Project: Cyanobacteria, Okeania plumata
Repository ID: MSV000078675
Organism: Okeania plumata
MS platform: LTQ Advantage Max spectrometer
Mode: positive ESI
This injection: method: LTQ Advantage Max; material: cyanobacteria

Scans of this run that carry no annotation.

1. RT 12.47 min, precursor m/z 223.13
96.9598 8 | 109.1371 4 | 110.9274 5 | 121.0820 4 | 125.1354 3 | 132.9461 3 | 135.1421 5 | 139.0747 4 | 144.9720 3 | 149.0597 3 | 163.1709 5 | 165.1703 4 | 176.8819 100 | 181.1889 7 | 187.1421 12 | 195.1674 4 | 205.2293 23 | 213.9485 3

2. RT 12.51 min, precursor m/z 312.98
91.0306 11 | 133.0080 5 | 148.9679 50 | 177.2116 22 | 204.2525 26 | 204.9244 100 | 213.1426 6 | 237.8708 16 | 252.2674 8 | 253.2464 8 | 254.1386 13 | 267.1494 7 | 268.1808 9 | 271.1324 5 | 273.7633 5 | 280.7154 5 | 284.9147 5 | 294.3116 22 | 295.1107 47 | 296.7049 6 | 302.1346 10 | 304.2264 15

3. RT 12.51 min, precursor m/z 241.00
109.0402 2 | 112.0808 2 | 114.0823 3 | 133.1569 3 | 147.0249 2 | 149.0611 5 | 152.9718 4 | 157.1036 3 | 165.0277 6 | 177.1656 7 | 180.9989 3 | 185.2035 6 | 195.1724 3 | 198.1973 15 | 198.9718 3 | 205.2085 7 | 209.1799 13 | 213.0408 4 | 223.1400 100 | 224.1299 9 | 238.2387 3

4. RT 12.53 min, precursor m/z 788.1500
615.1177 11 | 640.5908 11 | 673.4916 13 | 686.0305 28 | 688.1631 12 | 706.4449 12 | 714.5544 12 | 722.1824 54 | 722.7894 36 | 729.5635 41 | 731.2167 25 | 731.8895 22 | 738.6162 36 | 755.4965 11 | 756.5348 27 | 757.4890 10 | 764.6890 26 | 765.3667 24 | 769.7241 100 | 770.4998 37 | 774.0010 55 | 779.0792 41

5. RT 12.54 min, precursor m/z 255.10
83.0677 3 | 123.0291 3 | 125.0050 2 | 130.1125 16 | 133.9989 3 | 145.0056 2 | 155.0003 4 | 181.1571 3 | 183.9016 2 | 191.2149 9 | 195.1250 11 | 197.1568 10 | 209.1724 11 | 211.1561 7 | 211.9473 3 | 213.1515 11 | 216.1269 9 | 219.2073 28 | 227.2695 40 | 237.0414 100 | 240.0885 4

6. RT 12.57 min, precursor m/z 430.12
198.1255 2 | 226.0098 13 | 302.1738 100 | 339.9847 4 | 386.0945 4 | 412.3118 16

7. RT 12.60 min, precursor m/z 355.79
115.9723 23 | 174.8736 21 | 195.1733 27 | 223.0546 20 | 246.8524 19 | 249.0152 24 | 276.1557 30 | 284.9044 75 | 299.0861 26 | 309.0197 45 | 310.0170 20 | 310.9433 26 | 319.1277 73 | 323.1346 35 | 324.1534 20 | 325.7477 38 | 327.1284 42 | 328.3677 35 | 337.2226 100 | 338.1467 88 | 346.2409 53 | 349.9539 30

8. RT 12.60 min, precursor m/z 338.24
114.0187 7 | 116.0506 60 | 154.0474 6 | 167.0849 15 | 170.0352 8 | 172.1684 3 | 177.0508 4 | 179.0226 2 | 197.0285 2 | 198.0997 18 | 205.1736 2 | 210.0987 5 | 240.0704 10 | 252.2593 2 | 292.0465 64 | 306.3452 4 | 320.1140 100

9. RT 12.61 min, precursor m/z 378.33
138.0059 11 | 245.1459 3 | 281.1693 2 | 342.2015 15 | 360.1711 100

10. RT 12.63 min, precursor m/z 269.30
114.1007 5 | 128.9934 23 | 147.0118 16 | 154.0666 27 | 163.0930 11 | 171.1167 33 | 183.8656 40 | 191.9746 23 | 196.8067 26 | 209.7816 29 | 213.1855 44 | 218.2255 22 | 227.2449 76 | 242.2000 81 | 251.2847 100 | 252.1729 20 | 253.1074 11 | 254.0668 68 | 263.1902 26

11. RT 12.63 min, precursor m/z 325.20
155.1028 5 | 187.0213 6 | 189.1318 12 | 197.0741 5 | 227.1982 13 | 237.1567 8 | 243.0473 16 | 247.0891 7 | 250.9409 7 | 253.2912 4 | 255.0107 8 | 265.1959 7 | 266.2967 18 | 269.0391 5 | 273.1140 4 | 274.9656 6 | 284.0381 14 | 289.2507 12 | 296.1188 5 | 297.3293 11 | 307.1205 100 | 315.9536 11

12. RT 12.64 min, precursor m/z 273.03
85.8902 4 | 98.9739 5 | 118.9711 6 | 120.8551 8 | 122.9859 6 | 144.0606 5 | 159.1478 15 | 175.2192 18 | 185.0718 5 | 187.9524 10 | 195.2412 10 | 211.1497 11 | 213.0124 22 | 215.1307 13 | 227.1919 49 | 237.1514 14 | 241.1112 5 | 244.2181 6 | 245.0553 34 | 255.3095 100 | 258.0460 9 | 264.2218 22

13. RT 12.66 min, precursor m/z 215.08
94.9684 4 | 107.0354 3 | 130.8886 7 | 141.9807 8 | 144.9965 45 | 154.8631 14 | 159.0383 100 | 166.0956 3 | 168.1304 2 | 169.0602 12 | 170.1261 2 | 187.0640 14 | 192.1768 6 | 197.1211 37 | 198.1436 4 | 200.0677 15

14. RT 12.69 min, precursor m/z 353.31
158.9007 2 | 213.9363 5 | 225.1945 7 | 235.0497 40 | 253.1750 13 | 282.3118 2 | 283.1861 2 | 293.3549 4 | 295.1525 3 | 307.3310 2 | 315.2850 7 | 317.1604 6 | 321.1096 4 | 324.1500 3 | 335.2507 100

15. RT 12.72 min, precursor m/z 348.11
172.9047 16 | 214.9000 17 | 217.0579 17 | 231.1821 15 | 245.2753 17 | 249.1141 71 | 250.2165 32 | 277.3254 46 | 283.9312 17 | 284.9614 49 | 288.3490 24 | 289.2302 46 | 290.3546 31 | 299.2173 24 | 304.0621 20 | 316.3628 39 | 318.3915 14 | 330.1434 100 | 331.2232 14 | 333.0289 16 | 339.1995 98 | 339.8543 23

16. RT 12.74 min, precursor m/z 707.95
287.3188 10 | 375.4272 16 | 376.4248 21 | 377.3751 8 | 394.0643 13 | 546.4170 8 | 572.3326 14 | 575.9003 16 | 593.1637 12 | 605.1263 13 | 612.9885 14 | 615.2383 15 | 646.2366 12 | 653.0370 10 | 657.2493 15 | 671.9806 11 | 675.1846 13 | 682.0428 14 | 685.5959 16 | 689.3386 45 | 690.3412 100 | 697.8070 8

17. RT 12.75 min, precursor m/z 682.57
351.7202 43 | 367.8219 24 | 370.2181 56 | 371.0011 31 | 433.3058 25 | 508.4545 26 | 521.3517 26 | 530.5604 32 | 535.2262 42 | 583.0427 41 | 589.3585 48 | 605.1472 30 | 616.2441 41 | 628.0621 57 | 638.3878 27 | 646.2805 44 | 650.3091 23 | 661.5161 80 | 664.1778 100 | 665.3958 45 | 672.8570 25 | 673.7590 48

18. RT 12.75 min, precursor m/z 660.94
370.3417 15 | 479.3729 14 | 499.4062 16 | 509.3052 23 | 515.3251 18 | 530.1702 18 | 541.2990 27 | 547.5145 14 | 581.4725 25 | 584.6118 14 | 603.4847 22 | 614.9154 18 | 615.9112 24 | 617.3483 50 | 618.4949 19 | 627.3415 37 | 629.3083 22 | 630.6828 31 | 632.9443 58 | 636.1616 18 | 642.3253 80 | 643.2437 100

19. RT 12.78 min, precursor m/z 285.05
87.9852 7 | 104.8871 7 | 120.9512 10 | 154.1326 5 | 177.1139 22 | 187.0029 8 | 199.0057 3 | 211.0180 10 | 213.0456 3 | 222.9467 19 | 225.0311 3 | 227.2110 4 | 229.2773 6 | 235.2088 21 | 239.0993 12 | 249.1159 4 | 252.8176 17 | 267.1144 100 | 268.7183 5 | 270.1157 29 | 270.8809 89 | 274.9717 4

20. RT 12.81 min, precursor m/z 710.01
331.6953 12 | 353.3820 10 | 378.2703 12 | 379.2755 13 | 562.8469 18 | 594.5234 15 | 595.4810 10 | 617.4114 11 | 625.0093 13 | 630.4475 10 | 636.9146 22 | 638.1754 13 | 656.0328 28 | 673.4502 12 | 674.3129 14 | 677.5059 29 | 678.6213 15 | 688.3422 13 | 691.3373 100 | 692.2629 65 | 699.4625 22 | 701.2927 11

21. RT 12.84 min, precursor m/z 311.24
138.0721 5 | 143.1112 6 | 158.9096 8 | 169.1830 6 | 175.1695 7 | 177.1829 15 | 180.1774 9 | 187.1242 10 | 198.1312 9 | 200.1012 8 | 230.1905 6 | 241.0483 15 | 247.0365 43 | 255.1553 20 | 256.9599 6 | 265.1301 12 | 267.3345 7 | 275.1844 54 | 279.1887 31 | 284.2733 21 | 288.2156 12 | 293.1520 100

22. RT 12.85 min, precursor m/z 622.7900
352.7495 23 | 361.8654 27 | 370.2591 18 | 460.1704 43 | 476.2961 22 | 494.2751 29 | 503.1807 23 | 510.3854 26 | 563.2131 33 | 565.8899 30 | 573.1520 42 | 589.7231 29 | 600.8323 23 | 601.5438 20 | 604.3784 98 | 605.3754 100 | 606.6783 31 | 607.5278 19 | 608.4611 42 | 609.8607 35 | 613.4731 54 | 614.1514 25

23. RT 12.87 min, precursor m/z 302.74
104.9681 10 | 108.9804 12 | 170.0566 8 | 177.1550 48 | 183.0244 7 | 197.2056 7 | 199.9152 8 | 202.0920 7 | 204.1053 8 | 211.1197 19 | 232.2220 7 | 237.2931 8 | 243.3017 8 | 245.2168 7 | 247.1150 13 | 257.9293 8 | 267.2584 10 | 271.2111 8 | 274.1367 10 | 284.1301 39 | 285.1082 100 | 288.2644 13

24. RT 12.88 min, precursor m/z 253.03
123.0859 4 | 124.8647 2 | 133.0356 3 | 135.1437 5 | 137.1535 5 | 143.0057 3 | 151.0545 3 | 164.9128 8 | 168.9581 3 | 181.1714 3 | 193.1826 7 | 195.1833 11 | 197.0705 5 | 210.9377 5 | 221.0065 3 | 224.2437 8 | 225.0913 58 | 235.1344 100 | 237.9310 5 | 241.0082 3

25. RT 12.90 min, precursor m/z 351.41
112.9847 7 | 116.0016 43 | 125.0495 11 | 191.2419 12 | 193.1447 40 | 194.1035 16 | 209.1805 13 | 219.2128 17 | 222.2000 10 | 235.1865 18 | 240.1350 100 | 281.0466 35 | 282.1765 10 | 288.1092 11 | 291.3086 8 | 293.0681 9 | 306.2572 18 | 315.2374 30 | 319.3152 8 | 333.0740 52 | 334.0671 21 | 341.7724 12

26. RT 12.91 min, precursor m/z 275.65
91.0560 19 | 105.0150 21 | 119.0956 23 | 131.1197 20 | 133.0040 45 | 143.1570 12 | 145.0728 37 | 147.1336 33 | 157.0956 15 | 159.1225 72 | 161.0372 45 | 173.1966 52 | 175.1783 13 | 183.1021 20 | 187.1952 12 | 197.1378 21 | 201.1599 12 | 229.1873 24 | 239.1618 41 | 240.1224 13 | 257.1707 100 | 258.1891 15

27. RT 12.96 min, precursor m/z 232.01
106.0917 20 | 113.0387 3 | 123.9835 22 | 136.1101 6 | 148.1586 16 | 152.9472 25 | 155.9929 11 | 162.1853 37 | 174.0014 23 | 175.2067 60 | 180.0500 13 | 188.0366 17 | 191.0326 36 | 200.0496 14 | 204.0757 24 | 213.9952 100

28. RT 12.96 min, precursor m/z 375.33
191.0656 2 | 207.1498 5 | 217.0545 2 | 219.2138 8 | 257.1451 3 | 259.0660 24 | 275.0499 3 | 277.1014 23 | 278.1277 3 | 305.1786 36 | 306.1650 4 | 339.2427 9 | 343.3413 2 | 347.2788 13 | 357.2455 100 | 358.3319 28

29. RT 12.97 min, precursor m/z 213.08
84.9741 3 | 87.1094 6 | 91.9113 3 | 95.0885 12 | 97.9073 6 | 116.0341 3 | 120.1516 5 | 124.0170 4 | 130.0652 17 | 140.0283 5 | 140.8894 8 | 142.9681 10 | 148.8862 8 | 155.0288 12 | 157.0560 35 | 163.0547 22 | 168.1574 8 | 168.9233 7 | 171.1125 21 | 180.2093 3 | 181.1167 6 | 195.1535 100

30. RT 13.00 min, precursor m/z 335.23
117.0192 4 | 136.8812 4 | 173.2020 8 | 177.1259 4 | 189.1855 4 | 219.9019 4 | 221.0877 7 | 259.9443 8 | 263.2365 10 | 267.1403 4 | 271.2031 9 | 273.1144 4 | 277.9796 4 | 285.3066 4 | 289.2589 7 | 299.2317 61 | 303.2039 12 | 314.3264 10 | 317.2055 100 | 319.3438 9 | 326.3001 4 | 333.1746 4
